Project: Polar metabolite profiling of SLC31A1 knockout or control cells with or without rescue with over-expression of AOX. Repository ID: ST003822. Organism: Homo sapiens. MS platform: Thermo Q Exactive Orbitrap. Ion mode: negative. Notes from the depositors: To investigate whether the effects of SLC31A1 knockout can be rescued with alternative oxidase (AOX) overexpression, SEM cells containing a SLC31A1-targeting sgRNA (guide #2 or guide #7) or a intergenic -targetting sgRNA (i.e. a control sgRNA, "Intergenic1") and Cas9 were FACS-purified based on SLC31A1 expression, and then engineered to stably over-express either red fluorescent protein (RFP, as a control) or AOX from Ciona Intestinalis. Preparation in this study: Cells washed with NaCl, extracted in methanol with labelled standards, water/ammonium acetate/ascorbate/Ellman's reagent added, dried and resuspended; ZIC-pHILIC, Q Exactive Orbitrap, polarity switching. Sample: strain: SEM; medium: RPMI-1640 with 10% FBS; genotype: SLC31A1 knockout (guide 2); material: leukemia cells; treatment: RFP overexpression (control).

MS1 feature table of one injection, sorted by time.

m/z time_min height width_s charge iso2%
878.216 17.91 2.8e5 12 - -
449.861 17.91 2.6e5 13 - -
567.832 17.91 2.6e5 12 - -
79.865 17.91 2.5e5 6 - -
726.781 17.91 2.4e5 15 - -
931.196 17.91 2.4e5 9 - -
388.888 17.91 2.3e5 10 - -
138.999 17.91 2.2e5 25 - -
692.786 17.91 2.2e5 20 - -
600.817 17.91 2.2e5 7 - -
803.075 17.91 2.1e5 6 - -
832.746 17.91 2.1e5 9 - -
840.764 17.91 2.0e5 10 - -
628.831 17.91 2.0e5 14 - -
103.413 17.91 1.9e5 9 - -
387.879 17.91 1.9e5 7 - -
315.402 17.91 1.8e5 12 - -
498.819 17.91 1.7e5 12 - -
288.888 17.91 1.5e5 19 - -
257.922 17.91 1.4e5 4 - -
297.914 17.91 1.4e5 18 - -
441.894 17.91 1.3e5 9 - -
85.029 17.91 1.2e5 6 - -
199.955 17.91 1.1e5 15 - -
82.087 17.91 1.1e5 13 - -
85.752 17.91 1.1e5 10 - -
285.006 17.91 8.5e4 8 - -
375.923 17.93 4.6e5 25 - -
187.956 17.93 1.6e6 31 - -
140.978 17.93 1.4e6 28 - -
758.760 17.93 1.3e6 20 - -
441.864 17.93 9.8e5 23 - -
272.922 17.93 9.0e5 29 - -
164.964 17.93 8.8e5 31 - -
789.409 17.93 7.7e5 19 - -
522.863 17.93 6.3e5 22 - -
739.262 17.93 5.8e5 19 - -
719.768 17.93 5.6e5 19 - -
237.932 17.93 4.2e5 22 - -
548.829 17.93 2.7e5 23 - -
571.822 17.93 2.4e5 13 - -
458.827 17.93 2.0e5 21 - -
823.746 17.93 1.5e5 7 - -
394.853 17.93 1.1e5 10 - -
401.370 17.95 1.3e6 22 - -
480.853 17.95 8.7e5 23 - -
336.901 17.95 8.4e5 26 - -
349.390 17.95 1.1e5 7 - -
368.385 17.96 1.2e6 23 - -
312.915 17.96 1.1e6 23 - -
164.978 17.96 1.1e6 35 - -
163.964 17.96 1.0e6 32 - -
189.943 17.96 7.9e5 31 - -
343.897 17.96 6.8e5 20 - -
860.053 17.96 5.6e5 16 - -
163.994 17.96 5.0e5 32 - -
244.963 17.96 4.9e5 16 - -
633.298 17.96 4.7e5 18 2 -
481.888 17.96 3.9e5 18 - -
91.639 17.96 3.5e5 19 - -
825.232 17.96 3.4e5 22 - -
122.972 17.96 2.5e5 7 - -
162.905 17.96 2.5e5 15 - -
188.949 17.96 2.3e5 9 - -
335.398 17.96 2.1e5 7 - -
932.699 17.96 2.0e5 20 - -
378.886 17.96 1.7e5 19 - -
698.277 17.96 1.6e5 12 - -
116.963 17.96 1.4e5 25 - -
898.712 17.96 1.4e5 7 - -
306.922 17.96 1.3e5 39 - -
684.112 17.96 1.3e5 3 - -
354.860 17.96 1.2e5 8 - -
72.535 17.96 1.2e5 7 - -
587.853 17.96 8.5e4 10 - -
352.946 17.96 7.9e4 6 - -
277.925 17.98 1.0e6 24 - -
465.856 17.98 7.3e5 23 - -
296.920 17.98 7.1e5 30 - -
442.866 17.98 6.0e5 23 - -
484.851 17.98 5.9e5 22 - -
468.856 17.98 4.4e5 19 - -
505.848 17.98 3.4e5 18 - -
408.884 17.98 3.1e5 16 - -
311.939 17.98 1.4e5 7 - -
96.988 17.98 1.4e6 34 - -
184.968 17.98 1.3e6 37 - -
402.872 17.98 9.3e5 25 1 -
171.961 17.98 7.4e5 31 - -
931.698 17.98 5.9e5 20 - -
732.095 17.98 5.7e5 12 - -
792.247 17.98 4.4e5 15 2 -
270.929 17.98 4.1e5 25 - -
134.973 17.98 3.7e5 32 - -
673.800 17.98 3.3e5 15 - -
779.765 17.98 3.0e5 7 - -
156.955 17.98 2.9e5 26 - -
225.969 17.98 2.8e5 11 - -
188.931 17.98 2.4e5 9 - -
845.732 17.98 2.3e5 13 - -
82.973 17.98 2.2e5 15 - -
271.946 17.98 1.7e5 18 - -
248.895 17.98 1.5e5 5 - -
254.929 17.98 1.4e5 7 - -
483.875 17.98 1.4e5 10 - -
555.826 17.98 1.3e5 10 - -
246.981 17.98 1.2e5 3 - -
268.974 17.98 9.2e4 4 - -
454.853 17.98 9.2e4 3 - -
228.951 18.00 1.5e5 29 - -
646.791 18.00 1.3e5 20 - -
420.865 18.00 1.2e5 13 - -
294.932 18.00 1.1e5 29 - -
147.963 18.01 5.8e5 34 - -
228.941 18.01 4.5e5 28 - -
185.976 18.01 3.7e5 32 - -
99.006 18.01 3.5e5 25 - -
739.763 18.01 3.5e5 19 - -
895.374 18.01 2.8e5 13 - -
334.913 18.01 2.5e5 22 - -
182.989 18.01 2.0e5 29 - -
372.894 18.01 1.2e5 38 - -
123.004 18.01 1.0e5 16 - -
601.806 18.03 9.2e4 7 - -
256.927 18.03 1.0e6 25 - -
526.829 18.03 6.1e5 16 - -
760.760 18.03 3.4e5 10 - -
165.973 18.03 2.4e5 19 - -
168.962 18.03 2.0e5 34 - -
230.948 18.03 1.7e5 28 - -
454.352 18.03 1.7e5 6 - -
590.816 18.03 1.6e5 6 - -
335.931 18.03 1.1e5 16 - -
363.887 18.03 9.6e4 16 - -
466.858 18.03 8.4e4 6 - -
228.913 18.05 1.3e5 13 - -
98.024 18.06 1.9e5 6 - -
866.726 18.08 1.8e5 6 - -
140.934 18.08 1.1e5 7 - -
146.025 18.08 7.9e4 9 - -
188.948 18.11 1.8e5 9 - -
98.025 18.11 1.3e5 10 - -
228.839 18.11 1.3e5 4 - -
478.858 18.11 8.7e4 16 - -
683.778 18.11 7.9e4 6 - -
270.962 18.13 1.6e5 15 - -
931.195 18.13 1.3e5 7 - -
878.712 18.15 1.2e5 7 - -
789.743 18.15 1.1e5 6 - -
200.958 18.15 1.1e5 24 - -
266.929 18.17 1.4e5 12 - -
673.770 18.18 3.6e5 7 1 -
746.747 18.18 2.8e5 10 - -
799.731 18.18 1.7e5 9 - -
162.905 18.18 1.5e5 10 - -
112.988 18.18 1.4e5 13 - -
180.958 18.18 9.3e4 12 - -
620.786 18.20 3.3e5 9 - -
693.766 18.20 3.0e5 9 - -
127.004 18.20 2.9e5 9 - -
726.752 18.20 2.6e5 9 - -
779.735 18.20 2.3e5 9 - -
852.716 18.20 1.7e5 10 - -
938.680 18.20 1.4e5 6 - -
534.816 18.20 8.8e4 7 - -
523.810 18.20 8.7e4 10 - -
774.734 18.20 7.9e4 9 - -
375.870 18.22 7.5e5 12 1 -
840.707 18.23 4.7e5 9 - -
946.672 18.23 3.6e5 10 - -
567.802 18.23 2.5e5 8 - -
640.783 18.23 2.4e5 9 - -
701.753 18.23 1.6e5 6 - -
832.716 18.23 1.6e5 6 - -
587.799 18.23 1.5e5 9 - -
461.838 18.23 1.5e5 8 - -
629.777 18.23 8.6e4 12 - -
408.856 18.25 9.2e5 10 1 -
668.765 18.25 2.2e5 9 - -
630.774 18.25 8.1e4 10 - -
628.774 18.25 9.1e5 9 - -
355.873 18.25 8.7e5 12 1 -
562.801 18.25 6.3e5 12 1 -
734.739 18.25 3.9e5 12 - -
754.737 18.25 1.6e5 6 - -
648.770 18.25 1.5e5 6 - -
415.859 18.25 1.1e5 9 - -
409.357 18.25 1.1e5 9 - -
356.375 18.25 9.7e4 10 - -
122.963 18.25 9.5e4 10 - -
500.825 18.25 8.5e4 9 - -
595.786 18.25 8.2e4 6 - -
456.835 18.27 1.6e6 12 1 -
522.806 18.27 9.3e5 12 - -
524.805 18.27 9.3e4 9 - -
689.744 18.27 8.5e4 8 - -
498.845 18.27 8.2e4 12 - -
856.680 18.28 2.7e5 10 - -
681.758 18.28 1.9e5 7 - -
709.740 18.28 1.3e5 7 - -
